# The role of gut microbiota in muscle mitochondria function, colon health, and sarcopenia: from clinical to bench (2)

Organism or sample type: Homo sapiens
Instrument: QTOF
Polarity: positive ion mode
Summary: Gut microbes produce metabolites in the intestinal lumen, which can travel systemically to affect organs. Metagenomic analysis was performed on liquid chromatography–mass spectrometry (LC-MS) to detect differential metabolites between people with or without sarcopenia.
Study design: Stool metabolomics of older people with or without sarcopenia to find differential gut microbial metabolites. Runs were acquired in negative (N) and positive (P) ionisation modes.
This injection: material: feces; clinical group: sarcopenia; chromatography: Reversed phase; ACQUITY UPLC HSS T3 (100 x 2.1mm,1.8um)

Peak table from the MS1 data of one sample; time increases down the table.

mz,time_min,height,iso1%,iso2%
406.258,4.52,5.1e2,-,-
579.843,4.52,4.3e2,-,-
517.239,4.52,4.2e2,-,-
225.148,4.52,3.9e2,-,-
265.142,4.52,3.4e2,-,-
136.076,4.53,8.4e2,-,-
336.141,4.53,7.4e2,-,-
227.127,4.53,4.6e2,-,-
338.967,4.53,4.4e2,-,-
307.160,4.53,4.1e2,-,-
262.981,4.53,4.1e2,-,-
267.120,4.53,2.9e2,-,-
367.219,4.54,1.1e3,-,-
281.136,4.54,3.5e2,-,-
197.117,4.55,3.8e2,-,-
127.075,4.55,3.1e2,-,-
591.315,4.55,3.0e2,-,-
123.080,4.55,3.0e2,-,-
599.379,4.56,6.2e2,-,-
255.159,4.56,4.2e2,-,-
268.097,4.56,3.4e2,-,-
197.154,4.56,3.2e2,-,-
79.055,4.56,3.0e2,-,-
195.138,4.57,7.0e2,-,-
601.856,4.57,4.5e2,-,-
309.168,4.57,4.0e2,-,-
175.028,4.57,2.8e2,-,-
317.136,4.58,8.2e2,-,-
81.070,4.58,5.4e2,-,-
237.109,4.58,3.0e2,-,-
180.102,4.58,1.4e3,-,-
351.191,4.58,6.3e2,-,-
641.352,4.58,4.9e2,-,-
113.060,4.58,4.3e2,-,-
239.126,4.58,3.9e2,-,-
373.173,4.58,3.8e2,-,-
365.193,4.58,3.6e2,-,-
179.106,4.58,3.5e2,-,-
124.076,4.58,3.3e2,-,-
219.137,4.58,3.0e2,-,-
166.087,4.59,5.8e2,-,-
138.092,4.59,4.1e2,-,-
245.164,4.59,4.1e2,-,-
643.367,4.59,3.2e2,-,-
291.195,4.59,2.9e2,-,-
193.121,4.59,2.7e2,-,-
216.033,4.60,1.4e3,-,-
377.170,4.60,8.3e2,-,-
237.185,4.60,8.3e2,-,-
621.391,4.60,5.7e2,-,-
245.115,4.60,4.7e2,-,-
627.372,4.60,4.5e2,-,-
91.055,4.60,3.2e2,-,-
108.081,4.61,1.4e3,-,-
361.153,4.61,1.0e3,-,-
175.006,4.61,9.2e2,-,-
319.164,4.61,8.2e2,-,-
235.027,4.61,8.1e2,-,-
226.144,4.61,6.8e2,-,-
333.040,4.61,6.3e2,-,-
332.995,4.61,4.2e2,-,-
623.342,4.61,3.5e2,-,-
343.163,4.61,3.1e2,-,-
151.096,4.62,1.0e3,-,-
156.101,4.62,8.0e2,-,-
257.009,4.62,7.6e2,-,-
277.142,4.62,5.1e2,-,-
224.185,4.62,5.0e2,-,-
133.086,4.62,4.7e2,-,-
327.168,4.63,5.3e2,-,-
95.085,4.63,4.1e2,-,-
260.221,4.63,3.7e2,-,-
99.044,4.63,3.4e2,-,-
420.227,4.63,1.2e3,-,-
269.136,4.64,9.8e2,-,-
235.132,4.64,5.4e2,-,-
265.188,4.64,5.0e2,-,-
130.159,4.64,3.4e2,-,-
243.206,4.65,1.1e3,-,-
369.223,4.65,1.0e3,-,-
643.404,4.65,4.7e2,-,-
391.183,4.65,4.4e2,-,-
369.202,4.66,1.1e3,-,-
222.111,4.66,6.3e2,-,-
338.967,4.66,2.9e2,-,-
55.054,4.66,2.6e2,-,-
335.159,4.67,1.1e3,-,-
357.142,4.67,9.7e2,-,-
126.091,4.67,7.4e2,-,-
104.993,4.67,5.0e2,-,-
332.206,4.67,4.4e2,-,-
349.198,4.67,4.4e2,-,-
213.148,4.67,4.0e2,-,-
241.143,4.67,3.5e2,-,-
303.134,4.68,1.3e3,-,-
309.205,4.68,7.6e2,-,-
591.315,4.68,7.0e2,-,-
100.076,4.68,6.4e2,-,-
216.159,4.68,6.2e2,-,-
665.419,4.68,5.3e2,-,-
102.969,4.68,2.9e2,-,-
205.060,4.68,1.5e3,-,-
155.047,4.69,8.2e2,-,-
317.152,4.73,8.2e2,44,-
267.120,4.73,6.0e2,-,-
639.311,4.73,3.8e2,-,-
647.340,4.77,9.7e2,38,-
221.116,4.77,3.0e2,-,-
937.499,4.80,8.3e2,65,-
375.189,4.80,3.2e2,-,-
319.165,4.81,1.6e3,26,-
196.097,4.81,1.5e3,-,-
359.132,4.81,1.2e3,-,-
327.168,4.81,7.5e2,-,-
345.177,4.81,6.2e2,-,-
303.170,4.81,6.1e2,-,-
639.335,4.81,6.0e2,-,-
168.102,4.81,4.6e2,-,-
623.342,4.81,3.6e2,-,-
155.974,4.85,2.7e2,-,-
430.331,4.86,1.5e3,-,-
262.981,4.86,4.2e2,-,-
338.967,4.87,3.7e2,-,-
239.163,4.88,2.9e2,-,-
102.969,4.88,2.7e2,-,-
221.115,4.88,2.6e2,-,-
114.948,4.88,3.8e2,-,-
431.334,4.88,3.4e2,-,-
369.224,4.88,3.2e2,-,-
232.094,4.89,9.8e2,-,-
107.967,4.89,2.8e2,-,-
755.418,4.90,7.4e2,-,-
446.326,4.90,5.2e2,-,-
303.169,4.90,3.8e2,-,-
261.101,4.90,3.3e2,-,-
82.999,4.90,3.2e2,-,-
263.127,4.92,4.2e2,-,-
351.191,4.93,7.9e2,-,-
211.133,4.93,3.0e2,-,-
95.085,4.93,2.9e2,-,-
333.181,4.93,9.2e2,-,-
336.253,4.93,5.1e2,-,-
99.980,4.93,2.8e2,-,-
463.268,4.96,9.7e2,-,-
869.474,4.96,8.3e2,63,-
815.466,4.96,6.9e2,-,-
405.177,4.96,6.8e2,-,-
983.530,4.96,5.3e2,-,-
519.234,4.96,5.1e2,-,-
647.339,4.97,9.3e2,46,-
319.201,4.97,4.9e2,-,-
985.544,4.97,1.1e3,-,-
871.488,4.98,8.8e2,-,-
817.481,4.98,5.2e2,-,-
340.176,4.98,3.6e2,-,-
521.250,4.99,1.1e3,-,-
465.284,4.99,9.6e2,-,-
411.251,4.99,5.7e2,-,-
623.341,5.02,3.8e2,-,-
213.148,5.02,4.7e2,-,-
339.179,5.02,2.3e2,-,-
309.205,5.03,7.8e2,-,-
433.294,5.03,7.3e2,-,-
198.149,5.03,6.5e2,-,-
491.296,5.03,4.4e2,-,-
255.159,5.03,3.6e2,-,-
251.126,5.04,4.2e2,-,-
104.993,5.04,4.0e2,-,-
591.316,5.05,1.2e3,35,-
267.120,5.05,3.6e2,-,-
269.173,5.05,2.9e2,-,-
327.215,5.05,2.7e2,-,-
291.195,5.05,2.6e2,-,-
307.189,5.06,6.3e2,-,-
369.224,5.06,3.3e2,-,-
193.121,5.06,3.2e2,-,-
983.531,5.07,1.5e3,62,-
225.148,5.07,6.9e2,-,-
186.118,5.07,4.9e2,-,-
375.252,5.07,4.8e2,-,-
233.048,5.07,4.7e2,-,-
381.191,5.07,3.6e2,-,-
221.116,5.07,3.4e2,-,-
277.141,5.07,3.0e2,-,-
563.355,5.07,2.6e2,-,-
253.142,5.07,5.3e2,-,-
95.085,5.07,4.4e2,-,-
463.268,5.07,4.4e2,-,-
385.173,5.07,4.3e2,-,-
345.178,5.07,4.2e2,-,-
99.044,5.07,4.0e2,-,-
337.163,5.07,3.2e2,-,-
238.107,5.08,7.3e2,-,-
267.157,5.08,4.9e2,-,-
279.157,5.08,4.8e2,-,-
445.257,5.08,4.6e2,-,-
307.151,5.08,3.5e2,-,-
655.368,5.09,1.5e3,31,-
195.138,5.09,8.1e2,-,-
265.141,5.09,5.4e2,-,-
372.201,5.09,3.3e2,-,-
363.177,5.09,2.9e2,-,-
367.209,5.10,9.0e2,-,-
235.131,5.10,6.7e2,-,-
211.133,5.10,5.0e2,-,-
297.168,5.10,3.9e2,-,-
293.136,5.10,3.5e2,-,-
196.097,5.11,9.1e2,-,-
239.163,5.11,5.4e2,-,-
251.163,5.11,5.2e2,-,-
381.310,5.11,5.0e2,-,-
309.168,5.11,3.4e2,-,-
375.189,5.12,7.7e2,-,-
565.337,5.12,3.9e2,-,-
426.275,5.12,6.9e2,-,-
365.194,5.13,6.0e2,-,-
487.205,5.13,5.9e2,-,-
465.222,5.13,4.9e2,-,-
433.195,5.13,3.9e2,-,-
114.064,5.14,7.5e2,-,-
98.070,5.14,7.3e2,-,-
635.163,5.14,5.3e2,-,-
306.092,5.15,1.5e3,-,-
162.031,5.15,1.3e3,-,-
345.051,5.15,6.9e2,-,-
242.130,5.15,4.3e2,-,-
146.071,5.15,4.0e2,-,-
612.360,5.16,4.5e2,-,-
259.096,5.16,4.4e2,-,-
187.064,5.16,4.0e2,-,-
282.218,5.16,3.9e2,-,-
99.980,5.16,3.4e2,-,-
266.102,5.17,4.0e2,-,-
397.211,5.17,3.9e2,-,-
261.101,5.17,2.8e2,-,-
478.242,5.17,4.4e2,-,-
211.133,5.17,3.9e2,-,-
363.177,5.17,3.2e2,-,-
113.060,5.19,4.1e2,-,-
308.111,5.22,5.4e2,-,-
465.222,5.22,4.8e2,-,-
623.342,5.22,4.2e2,-,-
269.137,5.22,2.6e2,-,-
351.214,5.22,3.4e2,-,-
281.174,5.23,4.3e2,-,-
318.181,5.23,3.2e2,-,-
289.180,5.24,3.5e2,-,-
579.350,5.24,2.9e2,-,-
349.199,5.25,6.4e2,-,-
328.176,5.25,5.1e2,-,-
342.227,5.25,5.1e2,-,-
305.184,5.26,1.1e3,-,-
490.352,5.26,9.3e2,-,-
347.183,5.26,5.8e2,-,-
81.070,5.26,5.2e2,-,-
360.237,5.26,5.0e2,-,-
127.075,5.26,4.6e2,-,-
433.196,5.27,5.8e2,-,-
295.151,5.27,5.6e2,-,-
415.339,5.27,5.1e2,-,-
293.136,5.27,3.7e2,-,-
180.102,5.27,5.5e2,-,-
392.279,5.27,3.2e2,-,-
378.247,5.27,2.7e2,-,-
266.102,5.28,9.3e2,-,-
290.210,5.28,6.1e2,-,-
445.193,5.28,4.3e2,-,-
85.065,5.28,3.5e2,-,-
309.087,5.30,7.1e2,-,-
428.316,5.30,6.3e2,-,-
211.169,5.30,4.6e2,-,-
261.101,5.30,2.9e2,-,-
222.147,5.32,4.3e2,-,-
155.038,5.32,4.0e2,-,-
267.195,5.32,8.1e2,-,-
232.094,5.32,6.4e2,-,-
405.178,5.33,5.7e2,-,-
189.023,5.34,7.1e2,-,-
363.177,5.34,2.8e2,-,-
271.026,5.35,6.4e2,-,-
195.039,5.36,1.2e3,-,-
448.305,5.36,5.0e2,-,-
470.264,5.37,5.2e2,-,-
200.164,5.37,6.9e2,-,-
571.324,5.38,1.4e3,28,-
430.189,5.38,6.5e2,-,-
607.300,5.38,5.0e2,-,-
488.336,5.38,4.1e2,-,-
216.196,5.40,5.9e2,-,-
387.187,5.40,2.9e2,-,-
193.121,5.41,4.9e2,-,-
318.227,5.41,3.8e2,-,-
85.064,5.41,3.7e2,-,-
127.076,5.42,3.1e2,-,-
211.133,5.42,3.5e2,-,-
102.969,5.42,2.7e2,-,-
321.171,5.43,4.2e2,-,-
261.101,5.43,2.7e2,-,-
307.189,5.44,7.3e2,-,-
209.153,5.44,7.2e2,-,-
99.980,5.44,4.6e2,-,-
130.159,5.44,4.0e2,-,-
255.159,5.44,3.4e2,-,-
401.207,5.45,7.7e2,-,-
107.967,5.45,3.3e2,-,-
412.320,5.45,3.2e2,-,-
323.185,5.46,7.2e2,-,-
283.190,5.46,4.4e2,-,-
273.160,5.46,3.2e2,-,-
378.247,5.47,2.9e2,-,-
137.060,5.47,5.8e2,-,-
94.041,5.47,4.7e2,-,-
383.203,5.47,3.1e2,-,-
357.170,5.48,1.0e3,-,-
397.161,5.48,7.6e2,-,-
392.207,5.48,5.0e2,-,-
193.973,5.48,2.8e2,-,-
529.889,5.48,2.6e2,-,-
579.353,5.49,1.4e3,34,-
259.122,5.49,3.8e2,-,-
334.294,5.50,4.6e2,-,-
323.195,5.52,1.1e3,-,-
306.191,5.52,5.4e2,-,-
794.529,5.52,1.2e3,47,-
635.375,5.52,1.2e3,-,-
305.184,5.52,1.1e3,-,-
182.117,5.52,8.6e2,-,-
629.388,5.52,6.3e2,-,-
796.542,5.52,5.2e2,-,-
181.108,5.52,5.0e2,-,-
345.156,5.52,4.5e2,-,-
581.367,5.54,6.6e2,-,-
395.196,5.56,1.3e3,26,-
506.347,5.56,4.8e2,-,-
288.123,5.56,4.1e2,-,-
395.290,5.56,3.6e2,-,-
379.296,5.58,5.1e2,-,-
470.264,5.58,2.5e2,-,-
432.347,5.59,1.0e3,-,-
211.133,5.59,6.9e2,-,-
251.125,5.59,5.1e2,-,-
241.104,5.59,4.3e2,-,-
229.142,5.59,3.9e2,-,-
414.336,5.60,8.3e2,-,-
349.175,5.60,5.0e2,-,-
235.131,5.60,3.4e2,-,-
319.164,5.60,3.3e2,-,-
210.112,5.61,6.3e2,-,-
251.162,5.61,2.7e2,-,-
99.979,5.62,3.7e2,-,-
239.164,5.63,4.7e2,-,-
321.168,5.63,2.8e2,-,-
237.149,5.63,2.6e2,-,-
259.939,5.63,2.4e2,-,-
130.024,5.64,9.1e2,-,-
111.000,5.65,5.5e2,-,-
427.266,5.66,1.5e3,21,-
281.174,5.66,3.8e2,-,-
186.119,5.66,3.4e2,-,-
249.146,5.66,5.1e2,-,-
267.157,5.66,3.7e2,-,-
378.248,5.66,3.6e2,-,-
225.185,5.66,2.5e2,-,-
82.998,5.67,3.4e2,-,-
213.148,5.67,2.9e2,-,-
261.101,5.67,2.6e2,-,-
396.325,5.68,5.1e2,-,-
581.367,5.69,4.2e2,-,-
335.220,5.69,3.3e2,-,-
272.128,5.71,1.2e3,-,-
421.210,5.71,9.9e2,-,-
460.377,5.71,3.9e2,-,-
95.085,5.71,3.2e2,-,-
383.326,5.74,6.9e2,-,-
127.076,5.74,2.8e2,-,-
204.099,5.75,1.0e3,-,-
220.094,5.75,3.8e2,-,-
309.167,5.76,3.1e2,-,-
335.159,5.76,9.0e2,-,-
391.186,5.76,9.0e2,-,-
225.185,5.76,3.0e2,-,-
378.248,5.77,2.9e2,-,-
241.180,5.77,2.8e2,-,-
175.028,5.77,2.2e2,-,-
426.336,5.81,4.9e2,-,-
227.164,5.81,5.8e2,-,-
300.217,5.81,4.2e2,-,-
240.987,5.82,3.7e2,-,-
213.148,5.82,2.7e2,-,-
305.173,5.84,6.5e2,-,-
251.163,5.84,3.2e2,-,-
383.203,5.84,3.2e2,-,-
275.175,5.85,1.3e3,-,-
488.337,5.85,7.8e2,-,-
293.172,5.86,3.0e2,-,-
80.948,5.87,2.7e2,-,-
353.230,5.88,5.1e2,-,-
529.889,5.88,2.8e2,-,-
321.144,5.89,8.1e2,-,-
343.126,5.89,3.2e2,-,-
